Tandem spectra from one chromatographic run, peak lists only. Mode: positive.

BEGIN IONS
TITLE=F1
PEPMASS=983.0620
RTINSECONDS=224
253.0508 8
330.1246 7
390.9306 14
437.1926 8
480.4804 8
547.2224 7
670.8727 10
680.0905 11
712.2434 7
723.0219 12
730.0279 9
734.0971 7
746.6697 9
784.9977 7
922.0068 100
923.0011 8
923.0496 17
942.5294 10
END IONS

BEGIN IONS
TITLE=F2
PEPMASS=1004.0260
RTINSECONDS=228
217.0620 13
328.1829 12
343.1342 14
395.2197 14
429.4577 17
449.9804 15
454.2166 14
467.3193 16
542.2721 14
544.5129 12
705.4727 16
749.1486 15
782.1093 17
851.1517 14
922.0109 17
923.0413 14
923.0724 16
943.9917 100
END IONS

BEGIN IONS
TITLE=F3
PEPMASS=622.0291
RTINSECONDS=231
284.0058 16
295.1124 19
309.9465 14
319.0380 18
337.0952 14
363.1206 19
367.1155 15
380.1735 16
417.0036 15
431.9054 19
457.9908 15
461.1006 16
470.7954 15
491.9006 16
528.1617 15
531.9940 16
540.0129 16
622.0234 100
END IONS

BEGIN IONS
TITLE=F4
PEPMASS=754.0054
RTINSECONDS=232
311.1929 11
347.1595 11
405.1082 16
459.0079 13
459.1485 11
468.5540 10
491.8604 10
492.1991 13
516.0208 12
527.1987 11
550.5356 15
559.9967 14
574.1808 14
610.1609 13
711.9556 100
712.9811 14
713.9529 32
714.9657 14
END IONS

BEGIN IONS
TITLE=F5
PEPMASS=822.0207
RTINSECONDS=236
229.0717 25
428.9610 13
482.8403 14
497.2247 12
548.7728 17
569.0605 14
579.9227 13
650.0342 19
668.4389 15
672.8593 13
677.1041 13
678.0635 21
682.2429 15
694.1615 16
712.7415 14
761.2680 17
767.2237 14
822.0296 100
END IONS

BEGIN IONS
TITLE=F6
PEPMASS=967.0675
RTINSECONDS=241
273.0795 13
423.1150 11
428.0362 14
430.8575 13
434.6537 15
451.1645 15
496.0467 16
502.8544 18
668.9506 13
708.3279 15
747.0375 14
750.5604 13
802.0844 17
834.1253 14
836.8552 12
857.1888 12
922.0092 100
923.0563 15
END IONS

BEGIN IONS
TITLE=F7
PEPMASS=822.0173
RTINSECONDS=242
242.0564 18
255.1139 18
285.0937 23
301.9735 18
313.1588 20
345.1844 22
373.1787 21
414.2314 20
440.9843 24
475.0004 20
569.8023 21
646.8295 23
662.2430 20
670.7900 36
729.1088 19
751.0862 26
756.8666 18
822.0282 100
END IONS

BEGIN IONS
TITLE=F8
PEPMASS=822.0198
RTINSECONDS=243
388.1350 21
460.8774 15
476.2997 19
520.2217 16
536.0123 22
544.1819 14
555.2098 20
573.1600 19
592.5589 17
599.9890 21
619.8983 19
623.2006 15
634.8892 22
693.9770 19
715.1887 16
738.3348 16
778.6268 14
822.0183 100
END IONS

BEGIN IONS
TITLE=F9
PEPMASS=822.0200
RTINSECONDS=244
395.0369 12
403.1644 11
439.0688 11
460.1148 13
514.1442 16
576.2290 11
589.9187 15
596.1810 10
602.0693 11
609.0494 13
614.2747 14
620.9438 11
695.0770 10
700.2609 11
719.1608 11
779.0472 11
805.1011 12
822.0199 100
END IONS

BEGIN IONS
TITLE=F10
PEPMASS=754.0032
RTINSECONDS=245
390.9239 18
416.0186 14
433.9438 13
445.1507 14
474.1948 14
480.9914 15
516.1569 14
516.9095 13
540.9848 14
541.1392 17
548.6448 21
581.6262 25
599.9677 15
675.0875 13
709.0031 19
711.9496 100
713.9578 38
715.3183 14
END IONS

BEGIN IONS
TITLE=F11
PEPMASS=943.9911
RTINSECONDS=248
225.0753 6
290.0343 6
313.0566 6
343.0618 5
380.9620 6
424.4838 9
451.5019 8
480.4831 5
513.2053 6
629.0747 5
636.3741 6
654.1386 6
669.8580 5
723.2090 5
764.8889 6
816.8234 6
902.0165 12
943.9889 100
END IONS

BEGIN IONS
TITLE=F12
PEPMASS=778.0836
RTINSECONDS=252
184.0926 20
303.0793 19
325.0069 20
349.0936 20
392.0884 20
427.1852 22
434.8399 18
507.0181 23
520.2965 18
553.1429 18
580.1514 23
585.2162 16
620.0895 15
644.1848 18
685.4356 19
692.0709 21
693.9884 100
695.0069 16
END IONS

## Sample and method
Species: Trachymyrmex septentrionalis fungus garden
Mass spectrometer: maXis
Method: C18 reversed phase, ESI, maXis Q-TOF
Extract: dichloromethane/methanol
Material: fungus garden
Data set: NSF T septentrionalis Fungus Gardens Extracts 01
